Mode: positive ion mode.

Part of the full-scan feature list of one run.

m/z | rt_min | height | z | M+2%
633.256 | 5.76 | 4.8e2 | - | -
571.251 | 5.76 | 1.2e2 | - | -
635.263 | 5.76 | 9.9e1 | - | -
705.210 | 5.76 | 8.9e1 | - | -
123.068 | 5.76 | 7.6e1 | - | -
329.098 | 5.76 | 7.4e1 | - | -
681.269 | 5.76 | 7.1e1 | - | -
303.132 | 5.76 | 6.4e1 | - | -
615.120 | 5.78 | 2.4e2 | - | -
209.153 | 5.78 | 1.3e2 | 1 | -
458.204 | 5.78 | 1.2e2 | - | -
576.224 | 5.78 | 7.1e1 | - | -
613.116 | 5.78 | 6.6e1 | - | -
559.196 | 5.80 | 8.3e1 | - | -
541.188 | 5.82 | 1.1e2 | - | -
693.283 | 5.83 | 6.7e1 | - | -
439.193 | 5.87 | 4.6e2 | 1 | 7
457.204 | 5.87 | 4.6e2 | - | -
191.142 | 5.87 | 4.0e2 | 1 | -
513.126 | 5.87 | 1.3e2 | 1 | -
133.100 | 5.87 | 9.3e1 | - | -
322.992 | 5.87 | 7.5e1 | - | -
511.120 | 5.87 | 7.4e1 | - | -
510.118 | 5.88 | 1.0e2 | - | -
679.258 | 5.95 | 7.8e1 | - | -
186.957 | 5.95 | 7.7e1 | - | -
617.257 | 5.95 | 7.4e1 | 1 | -
736.291 | 5.97 | 8.7e1 | - | -
631.272 | 6.00 | 3.3e2 | 1 | -
635.270 | 6.02 | 1.1e2 | - | -
186.966 | 6.02 | 7.2e1 | - | -
325.105 | 6.05 | 7.3e2 | 1 | -
355.115 | 6.05 | 6.5e2 | 1 | -
337.105 | 6.05 | 4.2e2 | 1 | 7
488.128 | 6.05 | 3.0e2 | - | -
633.260 | 6.05 | 1.8e2 | 1 | 23
489.134 | 6.05 | 1.7e2 | 1 | -
547.059 | 6.05 | 9.5e1 | - | -
231.974 | 6.05 | 8.0e1 | - | -
506.164 | 6.05 | 6.9e1 | - | -
460.129 | 6.05 | 6.4e1 | - | -
545.057 | 6.07 | 2.0e2 | - | -
586.084 | 6.07 | 1.1e2 | - | -
693.270 | 6.07 | 1.0e2 | 1 | -
301.117 | 6.12 | 2.8e2 | - | -
663.266 | 6.12 | 2.3e2 | 1 | -
333.144 | 6.12 | 1.2e2 | - | -
430.087 | 6.12 | 6.0e1 | - | -
545.207 | 6.17 | 7.0e1 | - | -
665.272 | 6.19 | 1.8e2 | - | -
111.018 | 6.19 | 8.1e1 | - | -
617.258 | 6.19 | 7.7e1 | - | -
666.288 | 6.21 | 8.0e1 | - | -
663.260 | 6.24 | 2.7e2 | - | -
481.204 | 6.27 | 1.2e2 | - | -
138.979 | 6.31 | 8.0e1 | - | -
186.956 | 6.31 | 6.3e1 | - | -
695.285 | 6.36 | 1.0e2 | 1 | -
661.272 | 6.36 | 7.2e1 | - | -
599.124 | 6.38 | 4.4e2 | 1 | 53
617.293 | 6.38 | 1.6e2 | 1 | -
209.152 | 6.38 | 1.4e2 | - | -
335.060 | 6.38 | 1.3e2 | - | -
679.284 | 6.38 | 1.1e2 | - | -
543.202 | 6.39 | 2.8e3 | 1 | -
939.242 | 6.39 | 3.9e2 | 1 | 50
737.156 | 6.39 | 3.4e2 | - | -
597.124 | 6.39 | 2.1e2 | 1 | -
207.100 | 6.39 | 1.7e2 | - | -
189.091 | 6.39 | 1.5e2 | - | -
395.040 | 6.39 | 1.4e2 | - | -
231.974 | 6.39 | 1.3e2 | - | -
937.248 | 6.39 | 1.2e2 | 1 | -
565.184 | 6.39 | 1.1e2 | - | -
401.037 | 6.39 | 6.4e1 | - | -
525.193 | 6.41 | 1.6e3 | 1 | 8
397.040 | 6.41 | 7.2e2 | 1 | 44
560.230 | 6.41 | 5.4e2 | 1 | -
191.141 | 6.41 | 5.3e2 | - | -
408.989 | 6.41 | 3.1e2 | - | -
971.391 | 6.41 | 3.0e2 | 1 | -
421.184 | 6.41 | 2.7e2 | 1 | -
596.117 | 6.41 | 2.6e2 | - | -
1085.405 | 6.41 | 2.6e2 | 1 | -
507.184 | 6.41 | 2.5e2 | 1 | -
161.096 | 6.41 | 2.4e2 | - | -
179.106 | 6.41 | 2.2e2 | - | -
936.232 | 6.41 | 1.6e2 | - | -
163.112 | 6.41 | 1.5e2 | 1 | -
366.037 | 6.41 | 1.5e2 | - | -
677.284 | 6.41 | 1.3e2 | - | -
410.983 | 6.41 | 1.3e2 | - | -
481.202 | 6.41 | 1.3e2 | - | -
133.101 | 6.41 | 1.1e2 | - | -
1173.479 | 6.41 | 1.1e2 | - | -
394.038 | 6.41 | 1.1e2 | - | -
403.172 | 6.41 | 1.0e2 | - | -
574.248 | 6.41 | 9.7e1 | - | -
571.159 | 6.41 | 9.0e1 | - | -
622.249 | 6.41 | 8.0e1 | - | -
323.110 | 6.41 | 7.7e1 | - | -
341.125 | 6.41 | 7.5e1 | - | -
671.087 | 6.41 | 7.1e1 | - | -
647.261 | 6.41 | 6.3e1 | - | -
322.991 | 6.41 | 6.1e1 | - | -
631.274 | 6.43 | 2.0e3 | 1 | 12
693.276 | 6.43 | 2.6e2 | 1 | -
410.990 | 6.43 | 1.4e2 | 1 | -
677.273 | 6.43 | 1.2e2 | 1 | -
665.276 | 6.43 | 9.8e1 | - | -
725.266 | 6.43 | 6.0e1 | - | -
211.166 | 6.48 | 6.1e1 | - | -
545.219 | 6.50 | 3.9e2 | 1 | 10
138.981 | 6.51 | 8.4e1 | - | -
186.962 | 6.51 | 7.4e1 | - | -
603.275 | 6.51 | 6.0e1 | - | -
559.203 | 6.55 | 8.5e1 | - | -
191.142 | 6.63 | 1.0e2 | 1 | -
179.108 | 6.65 | 6.5e1 | - | -
397.039 | 6.67 | 3.0e2 | 1 | -
366.037 | 6.67 | 8.4e1 | - | -
179.106 | 6.67 | 6.9e1 | - | -
395.043 | 6.67 | 6.1e1 | - | -
545.224 | 6.68 | 6.2e1 | - | -
163.111 | 6.68 | 6.2e1 | - | -
111.018 | 6.73 | 7.7e1 | - | -
647.267 | 6.75 | 1.3e2 | - | -
186.961 | 6.77 | 6.4e1 | - | -
140.952 | 6.84 | 8.4e1 | - | -
111.018 | 6.85 | 1.3e2 | - | -
633.255 | 6.89 | 1.2e2 | 1 | -
615.251 | 6.89 | 1.0e2 | 1 | 24
186.956 | 6.92 | 7.3e1 | - | -
101.965 | 6.95 | 6.0e1 | - | -
158.961 | 7.07 | 1.5e2 | - | -
111.018 | 7.07 | 1.2e2 | - | -
112.016 | 7.07 | 6.1e1 | - | -
184.985 | 7.11 | 6.6e1 | - | -
620.258 | 7.16 | 7.6e1 | 1 | -
615.280 | 7.18 | 1.3e2 | 1 | -
111.018 | 7.19 | 1.0e2 | - | -
186.964 | 7.26 | 7.7e1 | - | -
111.017 | 7.35 | 1.2e2 | - | -
184.986 | 7.35 | 6.8e1 | - | -
111.018 | 7.52 | 1.3e2 | - | -
133.975 | 7.55 | 6.1e1 | - | -
115.964 | 7.57 | 2.4e2 | - | -
571.252 | 7.58 | 1.1e2 | - | -
141.959 | 7.62 | 1.1e2 | - | -
184.984 | 7.84 | 6.8e1 | - | -
140.952 | 7.89 | 6.5e1 | - | -
137.965 | 7.89 | 6.3e1 | - | -
111.018 | 8.01 | 1.2e2 | - | -
410.987 | 8.06 | 7.5e1 | - | -
335.056 | 8.06 | 7.2e1 | - | -
117.960 | 8.08 | 1.1e2 | - | -
186.964 | 8.14 | 6.9e1 | - | -
518.108 | 8.18 | 8.0e1 | - | -
408.990 | 8.20 | 1.5e2 | - | -
482.220 | 8.20 | 1.4e2 | - | -
521.115 | 8.20 | 1.4e2 | - | -
519.111 | 8.20 | 7.0e1 | 1 | -
335.062 | 8.20 | 6.8e1 | - | -
447.183 | 8.20 | 6.1e1 | - | -
145.954 | 8.28 | 8.1e1 | - | -
140.953 | 8.38 | 7.3e1 | - | -
141.959 | 8.48 | 1.2e2 | - | -
186.964 | 8.54 | 7.7e1 | - | -
145.954 | 8.60 | 8.2e1 | - | -
133.975 | 8.81 | 6.2e1 | - | -
184.985 | 8.86 | 7.1e1 | - | -
140.952 | 8.89 | 6.5e1 | - | -
138.979 | 8.91 | 8.7e1 | - | -
111.018 | 9.00 | 1.4e2 | - | -
467.223 | 9.06 | 1.1e2 | - | -
489.250 | 9.18 | 8.1e1 | - | -
474.245 | 9.20 | 4.0e2 | 1 | 7
121.064 | 9.20 | 3.5e2 | 1 | -
488.262 | 9.20 | 1.7e2 | - | -
267.121 | 9.20 | 1.5e2 | - | -
486.096 | 9.20 | 1.2e2 | - | -
432.234 | 9.20 | 9.6e1 | - | -
281.098 | 9.20 | 8.1e1 | - | -
487.102 | 9.20 | 7.2e1 | - | -
222.049 | 9.20 | 5.9e1 | 2 | -
387.174 | 9.22 | 2.1e3 | 1 | 6
466.219 | 9.22 | 4.4e2 | - | -
404.204 | 9.22 | 3.2e2 | 1 | -
418.220 | 9.22 | 2.6e2 | 1 | -
105.069 | 9.22 | 2.4e2 | 1 | -
489.102 | 9.22 | 2.3e2 | 1 | -
790.378 | 9.22 | 2.0e2 | 1 | 18
323.041 | 9.22 | 1.7e2 | 1 | 42
281.101 | 9.22 | 8.3e1 | - | -
369.166 | 9.22 | 8.2e1 | - | -
355.108 | 9.22 | 6.8e1 | 2 | -
415.131 | 9.22 | 6.7e1 | - | -
112.016 | 9.27 | 7.1e1 | - | -
184.986 | 9.30 | 7.2e1 | - | -
111.018 | 9.40 | 1.5e2 | - | -
112.017 | 9.40 | 6.2e1 | - | -
111.018 | 9.47 | 1.9e2 | - | -
112.015 | 9.47 | 9.6e1 | - | -
140.994 | 9.51 | 6.0e1 | - | -
186.957 | 9.68 | 7.9e1 | - | -
112.017 | 9.69 | 7.4e1 | - | -
140.994 | 9.83 | 6.9e1 | - | -
209.189 | 9.91 | 1.0e2 | 1 | -
138.979 | 9.93 | 8.2e1 | - | -
111.018 | 10.05 | 1.8e2 | - | -
112.016 | 10.05 | 8.5e1 | - | -
113.964 | 10.08 | 1.3e2 | - | -
318.298 | 10.19 | 7.7e1 | - | -
135.117 | 10.22 | 1.1e2 | 1 | -
346.290 | 10.22 | 9.8e1 | 1 | -
253.215 | 10.24 | 2.0e2 | 1 | -
191.179 | 10.24 | 1.4e2 | 1 | -
346.294 | 10.25 | 7.0e1 | - | -
140.993 | 10.39 | 6.2e1 | - | -
111.018 | 10.54 | 2.0e2 | - | -
112.016 | 10.54 | 7.9e1 | - | -
241.883 | 10.61 | 6.7e1 | - | -
184.985 | 10.63 | 7.5e1 | - | -
112.016 | 10.73 | 8.0e1 | - | -
243.885 | 10.75 | 7.6e1 | - | -
243.883 | 11.02 | 7.6e1 | - | -
243.886 | 11.12 | 7.1e1 | - | -
140.953 | 11.21 | 6.2e1 | - | -
241.883 | 11.29 | 6.6e1 | - | -
111.018 | 11.46 | 2.4e2 | - | -
112.016 | 11.46 | 1.1e2 | - | -
140.991 | 11.63 | 6.7e1 | - | -
243.883 | 11.68 | 9.1e1 | - | -
241.884 | 11.70 | 6.4e1 | - | -
572.434 | 11.99 | 6.6e1 | 1 | -
528.407 | 12.00 | 6.2e1 | 1 | -
141.959 | 12.02 | 7.3e1 | - | -
484.381 | 12.04 | 6.7e1 | - | -
140.991 | 12.11 | 7.3e1 | - | -
143.959 | 12.14 | 1.6e2 | - | -
184.985 | 12.24 | 7.3e1 | 1 | -
112.016 | 12.36 | 8.0e1 | - | -
140.994 | 12.46 | 6.9e1 | - | -
140.991 | 12.58 | 6.1e1 | - | -
371.099 | 12.60 | 1.2e2 | - | -
149.023 | 12.62 | 9.7e1 | - | -
184.985 | 12.65 | 7.6e1 | - | -
243.884 | 12.72 | 1.1e2 | - | -
145.955 | 12.80 | 7.6e1 | - | -
112.016 | 12.82 | 7.0e1 | - | -
101.009 | 12.84 | 6.2e1 | - | -
243.885 | 13.09 | 1.1e2 | - | -
243.886 | 13.42 | 1.2e2 | - | -
639.281 | 13.55 | 9.1e1 | - | -
138.979 | 13.57 | 8.8e1 | - | -
111.018 | 13.62 | 2.3e2 | - | -
112.015 | 13.62 | 9.0e1 | - | -
182.961 | 13.72 | 8.4e1 | - | -
336.325 | 13.76 | 7.0e1 | - | -
140.995 | 13.84 | 7.1e1 | - | -
280.260 | 13.87 | 1.3e2 | - | -
658.511 | 13.94 | 9.0e1 | 1 | -
614.481 | 13.99 | 7.9e1 | - | -
570.456 | 14.03 | 8.4e1 | 1 | -
526.426 | 14.08 | 7.7e1 | 1 | -
117.960 | 14.10 | 7.0e1 | - | -
445.119 | 14.11 | 2.4e2 | 1 | 33
463.129 | 14.11 | 9.9e1 | - | -
371.099 | 14.11 | 8.9e1 | - | -
297.082 | 14.11 | 7.0e1 | - | -
614.481 | 14.27 | 7.9e1 | 1 | -
526.432 | 14.32 | 7.4e1 | - | -
570.458 | 14.33 | 8.6e1 | - | -
112.015 | 14.62 | 7.1e1 | - | -
256.261 | 14.66 | 4.1e2 | 1 | -
637.299 | 14.67 | 3.1e2 | - | -
427.377 | 14.71 | 6.2e1 | - | -
270.278 | 14.86 | 1.4e2 | 1 | -
685.277 | 14.90 | 6.0e1 | 1 | -
283.279 | 14.91 | 5.8e2 | - | -
111.018 | 15.05 | 2.9e2 | - | -
112.016 | 15.05 | 1.3e2 | - | -
621.268 | 15.10 | 3.8e3 | 1 | 11
620.261 | 15.10 | 1.4e3 | - | -
1241.542 | 15.10 | 7.0e1 | - | -
677.183 | 15.12 | 8.9e1 | - | -
140.996 | 15.12 | 6.2e1 | - | -
100.507 | 15.13 | 5.2e2 | - | -
308.293 | 15.13 | 2.0e2 | 1 | -
101.009 | 15.15 | 7.4e1 | - | -
145.955 | 15.15 | 6.9e1 | - | -
243.883 | 15.17 | 2.0e2 | - | -
115.964 | 15.18 | 2.4e2 | - | -
138.978 | 15.18 | 1.5e2 | - | -
685.276 | 15.18 | 8.7e1 | - | -
133.975 | 15.18 | 8.1e1 | - | -
745.482 | 15.18 | 7.3e1 | - | -
651.278 | 15.20 | 9.3e1 | - | -
182.962 | 15.22 | 1.2e2 | - | -
245.879 | 15.22 | 9.4e1 | - | -
139.987 | 15.22 | 6.2e1 | - | -
243.884 | 15.24 | 2.0e2 | - | -
100.011 | 15.27 | 1.3e2 | - | -
101.507 | 15.27 | 9.9e1 | - | -
117.960 | 15.29 | 1.2e2 | 1 | -
113.965 | 15.29 | 6.8e1 | - | -
140.985 | 15.30 | 9.6e1 | - | -
519.139 | 15.34 | 6.4e1 | - | -
554.177 | 15.35 | 1.8e2 | - | -
593.271 | 15.35 | 1.0e2 | 1 | -
568.191 | 15.35 | 9.1e1 | - | -
556.173 | 15.35 | 7.5e1 | - | -
371.099 | 15.37 | 2.2e2 | 1 | 28
554.171 | 15.37 | 1.5e2 | - | -
111.018 | 15.46 | 3.0e2 | - | -
112.016 | 15.46 | 1.4e2 | 1 | -
334.308 | 15.46 | 8.4e1 | - | -
271.270 | 15.52 | 9.4e2 | 1 | -
484.407 | 15.71 | 6.0e1 | - | -
338.339 | 15.73 | 3.7e2 | 1 | -
384.345 | 15.73 | 2.3e2 | 1 | 8
484.399 | 15.73 | 6.1e1 | - | -
408.926 | 15.85 | 1.0e2 | - | -
395.219 | 15.85 | 7.1e1 | - | -
407.925 | 15.85 | 6.4e1 | - | -
111.018 | 15.92 | 1.1e2 | - | -
284.292 | 16.00 | 6.4e2 | - | -
285.299 | 16.00 | 1.6e2 | - | -
228.195 | 16.05 | 1.5e2 | - | -
623.281 | 16.05 | 9.2e1 | 1 | -
311.311 | 16.09 | 1.0e3 | - | -
200.164 | 16.09 | 2.0e2 | 1 | -
293.281 | 16.09 | 1.0e2 | - | -
336.323 | 16.22 | 6.0e2 | - | -
228.197 | 16.24 | 6.3e1 | - | -
607.289 | 16.37 | 8.0e2 | - | -
606.281 | 16.37 | 2.6e2 | - | -
609.294 | 16.37 | 7.0e1 | - | -
144.983 | 16.43 | 8.6e1 | - | -
103.957 | 16.49 | 6.9e1 | - | -
101.070 | 16.56 | 2.6e2 | - | -
612.184 | 16.89 | 9.3e1 | - | -
610.183 | 16.90 | 2.2e2 | - | -
536.167 | 17.04 | 2.4e2 | - | -
538.165 | 17.04 | 9.3e1 | - | -
537.158 | 17.06 | 8.6e1 | - | -
339.343 | 17.07 | 2.3e2 | - | -
338.339 | 17.09 | 4.6e2 | - | -
103.956 | 17.26 | 6.2e1 | - | -
102.128 | 17.60 | 1.1e2 | 1 | -
103.957 | 17.60 | 6.9e1 | - | -
102.091 | 17.62 | 8.5e1 | - | -
453.780 | 17.82 | 5.5e2 | - | -
454.772 | 17.82 | 1.3e2 | - | -
146.983 | 17.82 | 8.1e1 | - | -
138.979 | 17.84 | 3.3e2 | - | -
182.963 | 17.84 | 2.9e2 | - | -
306.888 | 17.84 | 2.3e2 | - | -
144.980 | 17.84 | 2.0e2 | - | -
153.962 | 17.84 | 8.3e1 | - | -
137.964 | 17.85 | 1.9e2 | - | -
154.968 | 17.85 | 1.8e2 | - | -
270.885 | 17.85 | 1.0e2 | - | -
108.963 | 17.85 | 8.9e1 | - | -
178.991 | 17.85 | 6.1e1 | - | -
241.883 | 17.87 | 7.6e1 | - | -
142.963 | 17.92 | 1.1e2 | - | -
141.957 | 17.94 | 8.3e2 | - | -
128.952 | 17.94 | 1.8e2 | - | -
112.958 | 17.94 | 1.6e2 | - | -
263.864 | 17.94 | 1.2e2 | - | -
262.861 | 17.94 | 1.0e2 | - | -
185.985 | 17.94 | 9.4e1 | - | -
363.786 | 17.94 | 7.7e1 | - | -
512.823 | 17.94 | 6.7e1 | - | -
113.961 | 17.96 | 6.8e2 | - | -
303.880 | 17.96 | 2.2e2 | - | -
246.862 | 17.96 | 2.2e2 | - | -
260.876 | 17.96 | 9.7e1 | - | -
111.971 | 17.96 | 9.1e1 | - | -
480.701 | 17.96 | 6.7e1 | - | -
158.960 | 17.97 | 6.6e2 | - | -
408.781 | 17.97 | 1.6e2 | - | -
287.885 | 17.97 | 1.2e2 | - | -
117.936 | 17.97 | 1.0e2 | - | -
155.002 | 17.97 | 8.8e1 | - | -
156.969 | 17.97 | 7.5e1 | - | -
130.967 | 18.01 | 1.9e2 | - | -
114.968 | 18.01 | 1.5e2 | - | -
159.966 | 18.02 | 1.1e2 | - | -
302.858 | 18.02 | 9.4e1 | - | -
298.851 | 18.04 | 6.8e1 | - | -
259.857 | 18.06 | 9.1e1 | - | -
111.969 | 18.06 | 6.6e1 | - | -
301.857 | 18.08 | 7.9e1 | - | -
257.851 | 18.08 | 7.4e1 | - | -
302.854 | 18.11 | 8.6e1 | - | -
186.961 | 18.72 | 1.3e2 | - | -
145.929 | 19.10 | 6.8e1 | - | -
186.966 | 19.32 | 1.1e2 | - | -
